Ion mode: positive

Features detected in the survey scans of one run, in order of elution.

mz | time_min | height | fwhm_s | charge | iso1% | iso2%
581.582 | 16.79 | 6.5e1 | 5 | - | - | -
560.520 | 16.79 | 5.5e1 | 3 | - | - | -
702.692 | 16.79 | 4.6e1 | 8 | - | - | -
734.773 | 16.79 | 3.4e1 | 3 | - | - | -
671.619 | 16.79 | 3.2e1 | 6 | - | - | -
726.681 | 16.79 | 2.8e1 | 7 | - | - | -
415.278 | 16.79 | 2.5e1 | 2 | - | - | -
326.875 | 16.79 | 1.9e1 | 3 | - | - | -
102.130 | 16.79 | 1.5e1 | 4 | - | - | -
510.496 | 16.79 | 4.8e1 | 4 | - | - | -
146.983 | 16.79 | 4.5e1 | 8 | - | - | -
537.517 | 16.79 | 4.4e1 | 3 | - | - | -
732.719 | 16.79 | 2.6e1 | 3 | - | - | -
401.286 | 16.79 | 1.8e1 | 6 | - | - | -
197.980 | 16.79 | 1.4e1 | 5 | - | - | -
619.589 | 16.80 | 6.9e1 | 22 | - | - | -
587.515 | 16.80 | 3.9e1 | 6 | - | - | -
545.476 | 16.80 | 3.3e1 | 7 | - | - | -
626.560 | 16.80 | 2.8e1 | 4 | - | - | -
338.346 | 16.80 | 2.7e1 | 7 | - | - | -
756.729 | 16.80 | 1.9e1 | 5 | - | - | -
742.702 | 16.80 | 1.9e1 | 3 | - | - | -
603.554 | 16.81 | 5.6e1 | 9 | - | - | -
641.578 | 16.81 | 4.7e1 | 12 | - | - | -
517.451 | 16.81 | 2.1e1 | 4 | - | - | -
136.021 | 16.81 | 2.0e1 | 12 | - | - | -
454.441 | 16.81 | 1.5e1 | 5 | - | - | -
638.528 | 16.81 | 1.4e1 | 4 | - | - | -
738.652 | 16.81 | 1.2e1 | 3 | - | - | -
656.608 | 16.82 | 5.0e1 | 11 | - | - | -
720.714 | 16.82 | 3.7e1 | 6 | - | - | -
484.487 | 16.82 | 3.2e1 | 8 | - | - | -
465.421 | 16.82 | 1.1e1 | 6 | - | - | -
553.547 | 16.83 | 5.4e1 | 16 | - | - | -
627.563 | 16.83 | 4.4e1 | 3 | - | - | -
534.505 | 16.84 | 4.9e1 | 3 | - | - | -
597.609 | 16.84 | 4.2e1 | 4 | - | - | -
657.602 | 16.84 | 4.1e1 | 6 | - | - | -
542.557 | 16.84 | 3.3e1 | 3 | - | - | -
499.393 | 16.84 | 1.8e1 | 7 | - | - | -
